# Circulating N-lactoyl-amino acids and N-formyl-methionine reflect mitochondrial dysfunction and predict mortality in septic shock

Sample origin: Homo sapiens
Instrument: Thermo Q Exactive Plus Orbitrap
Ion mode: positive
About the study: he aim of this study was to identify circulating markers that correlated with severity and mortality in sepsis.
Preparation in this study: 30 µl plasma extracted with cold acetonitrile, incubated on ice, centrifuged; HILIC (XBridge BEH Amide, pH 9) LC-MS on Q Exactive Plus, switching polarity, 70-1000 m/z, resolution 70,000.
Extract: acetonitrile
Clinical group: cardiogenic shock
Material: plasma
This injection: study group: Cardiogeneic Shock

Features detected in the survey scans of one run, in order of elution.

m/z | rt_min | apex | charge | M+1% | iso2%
111.055 | 5.69 | 7.3e4 | - | - | -
204.978 | 5.71 | 8.3e5 | - | - | -
83.060 | 5.71 | 2.7e5 | - | - | -
414.744 | 5.71 | 2.1e5 | - | - | -
378.786 | 5.71 | 1.5e5 | - | - | -
111.148 | 5.71 | 8.3e4 | - | - | -
414.897 | 5.75 | 8.4e5 | - | - | -
76.039 | 5.75 | 7.0e5 | - | - | -
125.021 | 5.75 | 2.7e5 | - | - | -
275.154 | 5.77 | 7.9e5 | - | - | -
301.990 | 5.77 | 7.7e5 | - | - | -
348.926 | 5.77 | 7.2e5 | - | - | -
291.128 | 5.77 | 6.9e5 | - | - | -
266.097 | 5.77 | 6.9e5 | - | - | -
310.931 | 5.77 | 6.1e5 | - | - | -
652.920 | 5.77 | 6.0e5 | - | - | -
134.019 | 5.77 | 5.9e5 | - | - | -
244.960 | 5.77 | 5.8e5 | - | - | -
660.906 | 5.77 | 5.6e5 | - | - | -
578.903 | 5.77 | 5.3e5 | - | - | -
270.956 | 5.77 | 4.9e5 | - | - | -
496.900 | 5.77 | 4.7e5 | - | - | -
137.029 | 5.77 | 4.7e5 | - | - | -
282.071 | 5.77 | 4.5e5 | - | - | -
512.932 | 5.77 | 4.4e5 | - | - | -
816.925 | 5.77 | 3.6e5 | - | - | -
430.929 | 5.77 | 3.3e5 | - | - | -
339.038 | 5.77 | 3.0e5 | - | - | -
361.020 | 5.77 | 2.4e5 | - | - | -
98.058 | 5.77 | 2.1e5 | - | - | -
246.033 | 5.77 | 2.1e5 | - | - | -
488.971 | 5.77 | 1.6e5 | - | - | -
104.987 | 5.79 | 8.2e5 | - | - | -
204.013 | 5.79 | 8.2e5 | - | - | -
450.022 | 5.79 | 8.1e5 | - | - | -
366.012 | 5.79 | 8.0e5 | - | - | -
244.006 | 5.79 | 7.9e5 | - | - | -
368.019 | 5.79 | 7.8e5 | - | - | -
532.025 | 5.79 | 7.7e5 | - | - | -
307.971 | 5.79 | 7.3e5 | - | - | -
202.006 | 5.79 | 7.1e5 | - | - | -
534.975 | 5.79 | 6.6e5 | - | - | -
657.979 | 5.79 | 6.6e5 | - | - | -
587.957 | 5.79 | 6.5e5 | - | - | -
882.954 | 5.79 | 5.9e5 | - | - | -
186.982 | 5.79 | 5.6e5 | - | - | -
792.964 | 5.79 | 5.2e5 | - | - | -
391.980 | 5.79 | 5.1e5 | - | - | -
640.938 | 5.79 | 5.1e5 | - | - | -
389.973 | 5.79 | 4.8e5 | - | - | -
614.028 | 5.79 | 4.8e5 | - | - | -
734.923 | 5.79 | 4.7e5 | - | - | -
553.980 | 5.79 | 4.5e5 | - | - | -
681.940 | 5.79 | 4.4e5 | - | - | -
599.937 | 5.79 | 4.4e5 | - | - | -
874.967 | 5.79 | 3.9e5 | - | - | -
612.021 | 5.79 | 3.8e5 | - | - | -
473.984 | 5.79 | 3.7e5 | - | - | -
940.995 | 5.79 | 3.4e5 | - | - | -
804.945 | 5.79 | 3.3e5 | - | - | -
558.936 | 5.79 | 3.2e5 | - | - | -
964.957 | 5.79 | 2.9e5 | - | - | -
517.935 | 5.79 | 2.7e5 | - | - | -
694.024 | 5.79 | 2.5e5 | - | - | -
328.035 | 5.79 | 2.3e5 | - | - | -
775.923 | 5.79 | 2.3e5 | - | - | -
594.934 | 5.79 | 2.1e5 | - | - | -
711.461 | 5.79 | 1.6e5 | - | - | -
575.977 | 5.81 | 7.1e5 | - | - | -
87.977 | 5.81 | 6.3e5 | - | - | -
858.993 | 5.81 | 6.2e5 | - | - | -
616.977 | 5.81 | 5.5e5 | - | - | -
739.982 | 5.81 | 5.2e5 | - | - | -
698.980 | 5.81 | 5.0e5 | - | - | -
622.976 | 5.81 | 4.9e5 | - | - | -
669.960 | 5.81 | 4.1e5 | 2 | 81 | -
187.081 | 5.81 | 3.5e5 | - | - | -
722.942 | 5.81 | 3.3e5 | - | - | -
763.943 | 5.81 | 2.8e5 | - | - | -
693.921 | 5.81 | 2.7e5 | - | - | -
886.947 | 5.81 | 2.1e5 | - | - | -
399.927 | 5.81 | 2.1e5 | - | - | -
956.968 | 5.81 | 2.0e5 | - | - | -
336.986 | 5.83 | 7.2e5 | - | - | -
228.022 | 5.83 | 6.5e5 | - | - | -
855.000 | 5.83 | 5.5e5 | - | - | -
826.481 | 5.83 | 5.2e5 | - | - | -
797.459 | 5.83 | 4.1e5 | - | - | -
814.499 | 5.83 | 3.4e5 | - | - | -
505.954 | 5.83 | 3.3e5 | - | - | -
833.966 | 5.83 | 2.9e5 | - | - | -
949.485 | 5.83 | 2.6e5 | - | - | -
961.466 | 5.83 | 2.5e5 | - | - | -
354.009 | 5.83 | 2.1e5 | - | - | -
802.518 | 5.83 | 2.0e5 | - | - | -
246.951 | 5.83 | 2.0e5 | - | - | -
391.997 | 5.83 | 1.7e5 | - | - | -
966.524 | 5.83 | 1.4e5 | - | - | -
802.019 | 5.84 | 6.6e5 | - | - | -
350.984 | 5.84 | 6.6e5 | - | - | -
937.003 | 5.84 | 5.7e5 | - | - | -
500.992 | 5.84 | 5.3e5 | - | - | -
773.499 | 5.84 | 5.3e5 | - | - | -
244.954 | 5.84 | 5.2e5 | - | - | -
896.002 | 5.84 | 5.0e5 | - | - | -
269.022 | 5.84 | 4.8e5 | - | - | -
269.146 | 5.84 | 4.6e5 | - | - | -
867.482 | 5.84 | 4.4e5 | - | - | -
638.012 | 5.84 | 3.9e5 | - | - | -
78.107 | 5.84 | 3.7e5 | - | - | -
135.003 | 5.84 | 3.6e5 | - | - | -
884.020 | 5.84 | 3.4e5 | - | - | -
84.556 | 5.84 | 3.3e5 | - | - | -
978.003 | 5.84 | 3.1e5 | - | - | -
212.972 | 5.84 | 2.9e5 | - | - | -
272.006 | 5.84 | 2.8e5 | - | - | -
436.012 | 5.84 | 2.5e5 | - | - | -
984.925 | 5.84 | 2.4e5 | - | - | -
658.481 | 5.84 | 2.3e5 | - | - | -
535.477 | 5.84 | 1.9e5 | - | - | -
745.623 | 5.84 | 1.9e5 | - | - | -
93.667 | 5.84 | 1.8e5 | - | - | -
884.522 | 5.84 | 1.8e5 | - | - | -
576.478 | 5.84 | 1.6e5 | - | - | -
745.656 | 5.84 | 1.5e5 | - | - | -
90.977 | 5.86 | 8.2e5 | - | - | -
662.475 | 5.86 | 6.8e5 | 2 | 53 | -
919.963 | 5.86 | 6.2e5 | - | - | -
907.982 | 5.86 | 6.1e5 | 2 | 55 | -
333.139 | 5.86 | 5.0e5 | - | - | -
785.479 | 5.86 | 4.9e5 | - | - | -
756.458 | 5.86 | 4.7e5 | - | - | -
184.980 | 5.86 | 3.7e5 | - | - | -
162.998 | 5.86 | 3.1e5 | - | - | -
855.501 | 5.86 | 2.8e5 | - | - | -
128.947 | 5.86 | 2.8e5 | - | - | -
720.517 | 5.86 | 2.3e5 | - | - | -
87.749 | 5.86 | 1.7e5 | - | - | -
108.249 | 5.86 | 1.5e5 | - | - | -
878.961 | 5.88 | 7.1e5 | - | - | -
128.948 | 5.88 | 6.7e5 | - | - | -
581.992 | 5.88 | 5.4e5 | - | - | -
269.049 | 5.88 | 3.7e5 | - | - | -
582.994 | 5.88 | 3.3e5 | - | - | -
251.983 | 5.88 | 3.3e5 | - | - | -
744.978 | 5.88 | 3.1e5 | - | - | -
292.976 | 5.88 | 2.9e5 | - | - | -
747.001 | 5.88 | 2.4e5 | - | - | -
679.515 | 5.88 | 1.7e5 | - | - | -
617.029 | 5.88 | 1.7e5 | - | - | -
625.017 | 5.90 | 7.7e5 | - | - | -
707.019 | 5.90 | 7.3e5 | - | - | -
691.495 | 5.90 | 7.0e5 | - | - | -
543.014 | 5.90 | 6.6e5 | - | - | -
652.015 | 5.90 | 6.4e5 | - | - | -
371.020 | 5.90 | 6.2e5 | - | - | -
663.995 | 5.90 | 6.1e5 | - | - | -
268.975 | 5.90 | 6.1e5 | - | - | -
570.012 | 5.90 | 5.9e5 | - | - | -
847.064 | 5.90 | 5.8e5 | - | - | -
529.011 | 5.90 | 5.4e5 | - | - | -
459.031 | 5.90 | 5.1e5 | - | - | -
611.014 | 5.90 | 5.0e5 | - | - | -
441.094 | 5.90 | 4.7e5 | - | - | -
540.991 | 5.90 | 4.7e5 | - | - | -
377.028 | 5.90 | 4.4e5 | - | - | -
871.025 | 5.90 | 4.4e5 | - | - | -
535.026 | 5.90 | 4.1e5 | - | - | -
789.022 | 5.90 | 3.8e5 | - | - | -
269.027 | 5.90 | 3.6e5 | - | - | -
634.974 | 5.90 | 3.3e5 | - | - | -
603.033 | 5.90 | 2.9e5 | - | - | -
289.017 | 5.90 | 2.8e5 | - | - | -
453.024 | 5.90 | 2.6e5 | - | - | -
400.989 | 5.90 | 1.9e5 | - | - | -
253.015 | 5.92 | 4.5e5 | - | - | -
593.973 | 5.92 | 3.3e5 | - | - | -
541.034 | 5.92 | 3.3e5 | - | - | -
552.972 | 5.92 | 3.2e5 | - | - | -
568.992 | 5.94 | 4.9e5 | - | - | -
828.000 | 5.94 | 3.0e5 | - | - | -
364.047 | 5.96 | 6.9e5 | - | - | -
949.986 | 5.96 | 5.1e5 | - | - | -
446.050 | 5.96 | 3.7e5 | - | - | -
268.970 | 5.96 | 3.6e5 | - | - | -
474.000 | 5.96 | 2.4e5 | - | - | -
186.977 | 5.96 | 2.2e5 | - | - | -
304.026 | 5.96 | 1.8e5 | - | - | -
314.020 | 5.98 | 8.0e5 | - | - | -
399.033 | 5.98 | 5.3e5 | - | - | -
481.035 | 5.98 | 5.3e5 | - | - | -
340.991 | 5.98 | 4.7e5 | - | - | -
232.017 | 5.98 | 4.6e5 | - | - | -
257.009 | 5.98 | 4.1e5 | - | - | -
563.039 | 5.98 | 3.9e5 | - | - | -
528.053 | 5.98 | 3.5e5 | - | - | -
645.041 | 5.98 | 3.3e5 | - | - | -
478.026 | 5.98 | 3.1e5 | - | - | -
396.023 | 5.98 | 3.0e5 | - | - | -
610.056 | 5.98 | 2.8e5 | - | - | -
